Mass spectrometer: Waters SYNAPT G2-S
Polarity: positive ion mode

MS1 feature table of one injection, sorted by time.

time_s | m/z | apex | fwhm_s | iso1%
255 | 337.161 | 9.1e2 | 45 | -
255 | 207.138 | 8.2e2 | 74 | -
255 | 155.086 | 6.9e2 | 37 | -
255 | 214.986 | 4.6e2 | 53 | -
255 | 318.171 | 4.6e2 | 37 | -
255 | 165.070 | 4.4e2 | 40 | -
255 | 220.111 | 4.1e2 | 32 | -
260 | 231.138 | 2.7e3 | 32 | -
260 | 229.122 | 2.3e3 | 29 | -
260 | 123.081 | 1.8e3 | 25 | -
260 | 165.128 | 1.6e3 | 20 | -
260 | 163.112 | 1.6e3 | 37 | -
260 | 141.019 | 1.6e3 | 20 | -
260 | 382.071 | 1.5e3 | 32 | -
260 | 171.081 | 1.5e3 | 32 | -
260 | 132.081 | 1.3e3 | 40 | -
260 | 211.112 | 1.1e3 | 15 | -
260 | 171.117 | 8.0e2 | 33 | -
260 | 169.102 | 7.6e2 | 29 | -
260 | 237.148 | 6.8e2 | 60 | -
260 | 170.059 | 6.0e2 | 33 | -
260 | 317.135 | 5.8e2 | 24 | -
263 | 435.126 | 3.4e3 | 17 | -
263 | 467.189 | 2.6e3 | 17 | -
263 | 451.155 | 2.4e3 | 29 | -
263 | 409.184 | 2.3e3 | 20 | -
263 | 460.104 | 2.1e3 | 20 | -
263 | 469.204 | 2.1e3 | 17 | -
263 | 195.138 | 1.7e3 | 28 | -
263 | 259.094 | 1.2e3 | 52 | -
263 | 370.108 | 1.1e3 | 20 | -
263 | 275.091 | 9.9e2 | 32 | -
263 | 339.177 | 6.8e2 | 62 | -
267 | 193.086 | 2.8e3 | 33 | -
267 | 519.255 | 2.3e3 | 20 | -
267 | 271.206 | 2.0e3 | 29 | -
267 | 233.153 | 1.7e3 | 24 | -
267 | 165.091 | 1.7e3 | 12 | -
267 | 301.162 | 1.2e3 | 28 | -
267 | 292.119 | 1.0e3 | 40 | -
267 | 454.213 | 5.7e2 | 44 | -
272 | 356.242 | 3.1e3 | 28 | -
272 | 292.076 | 2.1e3 | 33 | -
272 | 194.123 | 1.8e3 | 28 | -
272 | 309.169 | 1.4e3 | 32 | -
272 | 126.948 | 8.7e2 | 33 | -
272 | 138.055 | 3.3e2 | 25 | -
275 | 457.205 | 2.7e3 | 28 | -
275 | 163.076 | 2.1e3 | 20 | -
275 | 148.113 | 1.3e3 | 20 | -
275 | 191.144 | 9.4e2 | 17 | -
275 | 187.127 | 4.6e2 | 77 | -
280 | 308.153 | 2.1e3 | 33 | -
280 | 235.133 | 2.0e3 | 28 | -
280 | 147.081 | 1.4e3 | 17 | -
280 | 209.939 | 1.2e3 | 105 | -
280 | 159.957 | 9.0e2 | 191 | -
280 | 473.198 | 5.7e2 | 36 | -
280 | 152.062 | 5.5e2 | 36 | -
280 | 222.959 | 4.2e2 | 45 | -
284 | 327.167 | 2.5e3 | 25 | -
284 | 191.940 | 1.7e3 | 85 | -
284 | 409.184 | 1.6e3 | 28 | -
284 | 222.112 | 1.5e3 | 37 | -
284 | 411.200 | 9.4e2 | 45 | -
288 | 117.935 | 1.1e3 | 157 | -
288 | 269.911 | 8.9e2 | 85 | -
288 | 309.082 | 7.6e2 | 80 | -
288 | 400.161 | 6.5e2 | 36 | -
288 | 221.119 | 3.9e2 | 28 | -
288 | 317.100 | 3.8e2 | 48 | -
292 | 385.146 | 2.5e3 | 20 | -
292 | 307.115 | 2.1e3 | 28 | -
292 | 465.174 | 1.0e3 | 32 | -
292 | 209.928 | 8.2e2 | 145 | -
292 | 471.183 | 7.5e2 | 16 | -
292 | 315.177 | 7.0e2 | 20 | -
292 | 184.884 | 5.9e2 | 36 | -
292 | 278.102 | 5.3e2 | 28 | -
292 | 280.096 | 5.2e2 | 105 | -
292 | 243.065 | 3.3e2 | 36 | -
292 | 313.164 | 3.1e2 | 23 | -
295 | 197.081 | 2.1e3 | 20 | -
295 | 245.895 | 1.5e3 | 81 | -
295 | 153.021 | 1.3e3 | 48 | -
295 | 445.110 | 1.2e3 | 20 | -
295 | 469.171 | 4.9e2 | 48 | -
300 | 289.103 | 3.1e3 | 16 | -
300 | 151.076 | 2.8e3 | 16 | -
300 | 233.075 | 2.3e3 | 12 | -
300 | 125.097 | 2.0e3 | 25 | -
300 | 149.097 | 1.8e3 | 16 | -
300 | 167.918 | 1.4e3 | 142 | -
300 | 177.055 | 1.2e3 | 16 | -
300 | 370.222 | 1.1e3 | 32 | -
300 | 193.916 | 3.6e2 | 28 | -
303 | 299.201 | 3.3e3 | 16 | -
303 | 473.239 | 3.1e3 | 25 | -
303 | 151.923 | 1.5e3 | 97 | -
303 | 191.142 | 1.3e3 | 16 | -
303 | 142.967 | 9.2e2 | 166 | -
303 | 309.937 | 7.8e2 | 101 | -
303 | 209.083 | 5.2e2 | 41 | -
303 | 261.131 | 4.7e2 | 85 | -
303 | 207.099 | 4.0e2 | 23 | -
303 | 481.205 | 2.9e2 | 20 | -
303 | 192.930 | 2.8e2 | 32 | -
303 | 173.962 | 2.5e2 | 35 | -
308 | 235.169 | 2.3e3 | 16 | -
308 | 305.147 | 1.6e3 | 16 | -
308 | 236.939 | 1.5e3 | 80 | -
308 | 250.900 | 1.2e3 | 81 | -
308 | 217.159 | 1.1e3 | 28 | -
308 | 181.933 | 1.0e3 | 133 | -
308 | 144.992 | 9.1e2 | 166 | -
308 | 150.914 | 3.6e2 | 56 | -
312 | 268.911 | 3.0e3 | 88 | -
312 | 429.172 | 2.1e3 | 16 | -
312 | 208.944 | 2.0e3 | 97 | -
312 | 407.131 | 1.8e3 | 45 | -
312 | 112.956 | 1.6e3 | 179 | -
312 | 218.928 | 1.6e3 | 97 | -
312 | 125.987 | 1.1e3 | 289 | -
312 | 237.936 | 6.3e2 | 53 | -
312 | 223.907 | 5.2e2 | 81 | -
312 | 214.918 | 5.0e2 | 65 | -
312 | 184.886 | 4.7e2 | 73 | -
312 | 102.014 | 4.3e2 | 73 | -
312 | 191.932 | 3.9e2 | 36 | -
312 | 110.010 | 3.7e2 | 53 | -
312 | 197.916 | 3.3e2 | 45 | -
316 | 519.123 | 2.4e3 | 16 | -
316 | 126.972 | 1.8e3 | 100 | -
316 | 149.060 | 1.7e3 | 23 | -
316 | 107.050 | 1.4e3 | 28 | -
316 | 354.055 | 1.0e3 | 20 | -
316 | 131.050 | 5.0e2 | 36 | -
316 | 287.917 | 4.5e2 | 36 | -
316 | 112.968 | 2.4e2 | 25 | -
320 | 297.167 | 3.4e3 | 20 | -
320 | 229.122 | 1.9e3 | 16 | -
320 | 123.081 | 1.7e3 | 25 | -
320 | 425.143 | 1.3e3 | 57 | -
320 | 475.122 | 1.3e3 | 20 | -
320 | 461.143 | 9.6e2 | 70 | -
320 | 175.076 | 8.9e2 | 33 | -
320 | 295.166 | 7.7e2 | 53 | -
320 | 171.149 | 7.4e2 | 187 | -
320 | 299.091 | 4.6e2 | 37 | -
320 | 149.907 | 4.6e2 | 45 | -
320 | 215.107 | 4.4e2 | 28 | -
320 | 160.098 | 2.7e2 | 28 | -
323 | 254.023 | 1.7e3 | 12 | -
323 | 239.060 | 1.5e3 | 45 | -
323 | 245.077 | 1.2e3 | 33 | -
323 | 309.182 | 5.4e2 | 28 | -
323 | 210.034 | 4.6e2 | 28 | -
323 | 196.913 | 4.5e2 | 73 | -
323 | 227.884 | 3.6e2 | 20 | -
323 | 325.056 | 3.3e2 | 32 | -
328 | 158.962 | 1.1e3 | 134 | -
328 | 114.972 | 8.9e2 | 101 | -
328 | 196.097 | 8.6e2 | 28 | -
328 | 331.208 | 3.4e2 | 16 | -
332 | 130.967 | 1.7e3 | 105 | -
332 | 168.102 | 1.7e3 | 36 | -
332 | 108.081 | 1.1e3 | 36 | -
332 | 137.097 | 1.0e3 | 44 | -
332 | 245.164 | 7.2e2 | 23 | -
332 | 286.921 | 6.3e2 | 81 | -
332 | 103.956 | 2.9e2 | 65 | -
332 | 124.088 | 2.4e2 | 28 | -
336 | 393.150 | 2.5e3 | 23 | -
336 | 277.143 | 2.4e3 | 17 | -
336 | 192.949 | 1.1e3 | 97 | -
336 | 141.959 | 8.8e2 | 187 | -
336 | 567.299 | 5.8e2 | 20 | -
336 | 255.099 | 4.2e2 | 23 | -
336 | 101.941 | 3.7e2 | 101 | -
340 | 131.951 | 7.3e2 | 162 | -
340 | 179.917 | 5.7e2 | 113 | -
345 | 486.233 | 2.2e3 | 17 | -
345 | 311.130 | 5.9e2 | 61 | -
348 | 249.111 | 2.6e3 | 34 | -
348 | 363.105 | 1.9e3 | 20 | -
352 | 298.201 | 3.4e3 | 20 | -
352 | 227.143 | 2.9e3 | 20 | -
352 | 497.236 | 2.9e3 | 29 | -
352 | 199.148 | 2.8e3 | 29 | -
352 | 473.199 | 2.4e3 | 28 | -
352 | 327.168 | 1.8e3 | 57 | -
352 | 197.133 | 1.6e3 | 78 | -
352 | 221.117 | 1.2e3 | 20 | -
352 | 229.157 | 1.1e3 | 25 | -
357 | 235.169 | 3.3e3 | 66 | -
357 | 167.107 | 3.2e3 | 24 | -
357 | 225.110 | 2.4e3 | 17 | -
357 | 423.162 | 1.5e3 | 20 | -
357 | 183.117 | 1.4e3 | 82 | -
357 | 142.078 | 5.3e2 | 24 | -
360 | 299.200 | 3.3e3 | 36 | -
360 | 187.112 | 3.0e3 | 25 | -
360 | 173.133 | 3.0e3 | 66 | -
360 | 219.138 | 2.5e3 | 17 | -
360 | 421.146 | 2.0e3 | 25 | -
360 | 427.157 | 1.8e3 | 29 | -
360 | 217.122 | 1.7e3 | 42 | -
360 | 259.132 | 1.6e3 | 70 | -
360 | 161.060 | 1.6e3 | 42 | -
360 | 159.081 | 1.4e3 | 17 | -
360 | 126.092 | 5.9e2 | 25 | -
365 | 377.194 | 3.0e3 | 50 | -
365 | 467.189 | 2.4e3 | 36 | -
369 | 322.201 | 3.1e3 | 24 | -
369 | 317.149 | 2.9e3 | 12 | -
369 | 105.071 | 2.9e3 | 66 | -
369 | 478.264 | 2.5e3 | 25 | -
369 | 389.229 | 2.5e3 | 36 | -
369 | 397.255 | 2.2e3 | 38 | -
369 | 135.081 | 1.6e3 | 54 | -
369 | 121.065 | 1.6e3 | 58 | -
369 | 499.215 | 1.4e3 | 45 | -
369 | 205.086 | 1.2e3 | 36 | -
374 | 399.201 | 3.5e3 | 34 | -
374 | 159.117 | 3.4e3 | 78 | -
374 | 409.147 | 3.3e3 | 25 | -
374 | 449.177 | 3.2e3 | 46 | -
374 | 472.159 | 2.4e3 | 29 | -
374 | 487.192 | 2.4e3 | 37 | -
374 | 143.086 | 2.0e3 | 87 | -
374 | 339.178 | 1.7e3 | 46 | -
374 | 411.272 | 1.4e3 | 37 | -
374 | 194.118 | 1.3e3 | 87 | -
374 | 177.165 | 1.3e3 | 50 | -
374 | 433.182 | 1.2e3 | 62 | -
377 | 177.128 | 2.6e3 | 38 | -
377 | 429.173 | 2.5e3 | 29 | -
377 | 233.154 | 2.2e3 | 71 | -
377 | 335.159 | 2.0e3 | 21 | -
377 | 173.096 | 1.9e3 | 41 | -
377 | 243.174 | 1.9e3 | 24 | -
377 | 293.187 | 1.9e3 | 24 | -
377 | 309.131 | 1.5e3 | 49 | -
377 | 249.147 | 1.3e3 | 70 | -
377 | 351.178 | 1.2e3 | 33 | -
377 | 409.220 | 1.2e3 | 70 | -
377 | 191.143 | 1.0e3 | 91 | -
377 | 152.063 | 9.9e2 | 74 | -
381 | 279.157 | 3.4e3 | 62 | -
381 | 201.164 | 3.4e3 | 50 | -
381 | 395.239 | 3.3e3 | 29 | -
381 | 383.168 | 2.4e3 | 29 | -
381 | 233.117 | 2.1e3 | 54 | -
381 | 272.129 | 2.0e3 | 45 | -
381 | 171.117 | 2.0e3 | 99 | -
381 | 263.164 | 1.9e3 | 21 | -
381 | 213.164 | 1.8e3 | 50 | -
381 | 203.143 | 1.7e3 | 58 | -
381 | 319.153 | 1.7e3 | 58 | -
381 | 239.164 | 1.7e3 | 41 | -
381 | 291.157 | 1.6e3 | 95 | -
381 | 301.143 | 1.4e3 | 62 | -
381 | 393.261 | 7.4e2 | 50 | -
386 | 527.283 | 3.4e3 | 24 | -
386 | 389.193 | 2.3e3 | 38 | -
386 | 221.154 | 2.2e3 | 70 | -
386 | 306.188 | 2.1e3 | 33 | -
386 | 309.168 | 2.1e3 | 38 | -
386 | 393.224 | 2.1e3 | 66 | -
386 | 487.252 | 1.9e3 | 24 | -
386 | 509.272 | 1.9e3 | 95 | -
386 | 499.249 | 1.8e3 | 36 | -
386 | 441.173 | 1.8e3 | 21 | -
386 | 367.210 | 1.4e3 | 58 | -
386 | 317.137 | 1.4e3 | 42 | -
386 | 189.128 | 1.1e3 | 45 | -
389 | 551.281 | 2.9e3 | 41 | -
389 | 481.204 | 2.9e3 | 45 | -
389 | 147.080 | 2.6e3 | 38 | -
389 | 247.169 | 2.5e3 | 54 | -
389 | 285.185 | 2.4e3 | 21 | -
389 | 232.997 | 2.2e3 | 29 | -
389 | 307.152 | 2.1e3 | 41 | -
389 | 363.178 | 2.0e3 | 63 | -
389 | 211.148 | 1.9e3 | 46 | -
389 | 281.226 | 1.8e3 | 38 | -
389 | 305.136 | 1.7e3 | 38 | -
389 | 283.151 | 1.7e3 | 24 | -
389 | 537.265 | 1.7e3 | 58 | -
389 | 130.050 | 1.6e3 | 46 | -
389 | 491.226 | 1.5e3 | 24 | -
389 | 163.112 | 1.4e3 | 71 | -
389 | 257.190 | 1.4e3 | 33 | -
389 | 509.235 | 1.4e3 | 70 | -
389 | 351.214 | 1.4e3 | 61 | -
389 | 391.209 | 1.4e3 | 62 | -
389 | 563.281 | 1.3e3 | 53 | -
389 | 333.168 | 1.3e3 | 45 | -
389 | 305.172 | 1.2e3 | 46 | -
389 | 154.967 | 1.1e3 | 29 | -
389 | 215.143 | 1.0e3 | 51 | -
389 | 231.175 | 9.7e2 | 42 | -
389 | 207.138 | 9.7e2 | 78 | -
389 | 309.206 | 9.1e2 | 58 | -
389 | 393.189 | 7.7e2 | 41 | -
394 | 107.086 | 2.8e3 | 70 | -
394 | 315.178 | 2.5e3 | 29 | -
394 | 265.142 | 2.5e3 | 29 | -
394 | 277.216 | 2.4e3 | 36 | -
394 | 263.162 | 2.3e3 | 41 | -
394 | 511.251 | 2.0e3 | 58 | -
394 | 241.195 | 1.9e3 | 51 | -
394 | 337.162 | 1.9e3 | 62 | -
394 | 261.147 | 1.7e3 | 58 | -
394 | 157.102 | 1.6e3 | 94 | -
394 | 185.133 | 1.6e3 | 78 | -
394 | 323.147 | 1.5e3 | 38 | -
394 | 277.179 | 1.2e3 | 49 | -
394 | 345.170 | 1.0e3 | 41 | -
394 | 311.182 | 9.8e2 | 38 | -
398 | 109.102 | 2.1e3 | 71 | -
398 | 479.189 | 2.0e3 | 46 | -
398 | 360.218 | 1.4e3 | 42 | -
398 | 443.188 | 1.4e3 | 41 | -
398 | 407.205 | 1.1e3 | 21 | -
403 | 429.208 | 3.4e3 | 21 | -
403 | 151.076 | 2.6e3 | 29 | -
403 | 513.267 | 2.5e3 | 37 | -
403 | 189.164 | 2.2e3 | 80 | -
403 | 483.219 | 2.2e3 | 65 | -
403 | 289.180 | 1.9e3 | 50 | -
403 | 303.157 | 1.6e3 | 53 | -
403 | 553.262 | 1.6e3 | 45 | -
403 | 307.189 | 1.5e3 | 63 | -
403 | 207.175 | 1.3e3 | 29 | -
403 | 271.169 | 1.1e3 | 41 | -
406 | 379.245 | 3.3e3 | 17 | -
406 | 147.117 | 2.9e3 | 75 | -
406 | 217.159 | 1.7e3 | 82 | -
406 | 193.122 | 1.7e3 | 58 | -
406 | 175.112 | 1.5e3 | 70 | -
406 | 395.205 | 1.4e3 | 32 | -
406 | 237.185 | 1.2e3 | 33 | -
410 | 519.219 | 2.8e3 | 24 | -
410 | 339.268 | 2.5e3 | 20 | -
410 | 137.133 | 2.3e3 | 20 | -
410 | 319.190 | 2.1e3 | 16 | -
410 | 275.200 | 2.0e3 | 45 | -
410 | 353.194 | 1.9e3 | 50 | -
410 | 175.149 | 1.7e3 | 73 | -
410 | 261.185 | 1.4e3 | 73 | -
410 | 477.209 | 1.3e3 | 29 | -
410 | 379.211 | 1.1e3 | 54 | -
410 | 347.184 | 9.4e2 | 37 | -
410 | 291.231 | 8.8e2 | 20 | -
410 | 201.956 | 6.5e2 | 77 | -
415 | 323.183 | 3.2e3 | 50 | -
415 | 243.211 | 2.9e3 | 17 | -
415 | 265.179 | 2.8e3 | 29 | -
415 | 467.224 | 2.5e3 | 34 | -
415 | 485.235 | 2.4e3 | 82 | -
415 | 537.298 | 2.2e3 | 17 | -
415 | 443.225 | 2.1e3 | 17 | -
415 | 141.070 | 1.8e3 | 82 | -
415 | 440.197 | 1.8e3 | 29 | -
415 | 324.120 | 1.7e3 | 20 | -
415 | 425.216 | 1.6e3 | 25 | -
415 | 249.185 | 1.6e3 | 75 | -
415 | 377.230 | 1.6e3 | 46 | -
415 | 463.193 | 1.6e3 | 32 | -
415 | 189.128 | 1.5e3 | 17 | -
415 | 381.260 | 1.5e3 | 32 | -
415 | 539.281 | 1.4e3 | 65 | -
415 | 487.228 | 1.2e3 | 37 | -
415 | 523.286 | 1.2e3 | 29 | -
415 | 495.220 | 1.2e3 | 51 | -
415 | 291.194 | 1.1e3 | 37 | -
415 | 375.214 | 9.2e2 | 63 | -
415 | 339.215 | 8.7e2 | 34 | -
415 | 287.163 | 8.4e2 | 34 | -
418 | 227.071 | 2.3e3 | 17 | -
418 | 344.189 | 2.2e3 | 22 | -
418 | 553.296 | 2.2e3 | 17 | -
418 | 469.241 | 1.7e3 | 34 | -
418 | 521.270 | 1.7e3 | 58 | -
418 | 519.256 | 1.6e3 | 32 | -
418 | 149.133 | 1.6e3 | 87 | -
418 | 541.297 | 1.0e3 | 32 | -
418 | 305.247 | 9.5e2 | 37 | -
423 | 203.180 | 3.4e3 | 37 | -
423 | 523.250 | 2.5e3 | 73 | -
423 | 251.163 | 2.3e3 | 66 | -
423 | 320.186 | 2.3e3 | 34 | -
423 | 263.200 | 1.6e3 | 29 | -
423 | 481.238 | 1.5e3 | 29 | -
423 | 459.195 | 1.4e3 | 32 | -
423 | 651.372 | 1.2e3 | 24 | -
423 | 337.199 | 1.0e3 | 41 | -
423 | 293.210 | 7.4e2 | 25 | -
423 | 507.219 | 7.0e2 | 49 | -
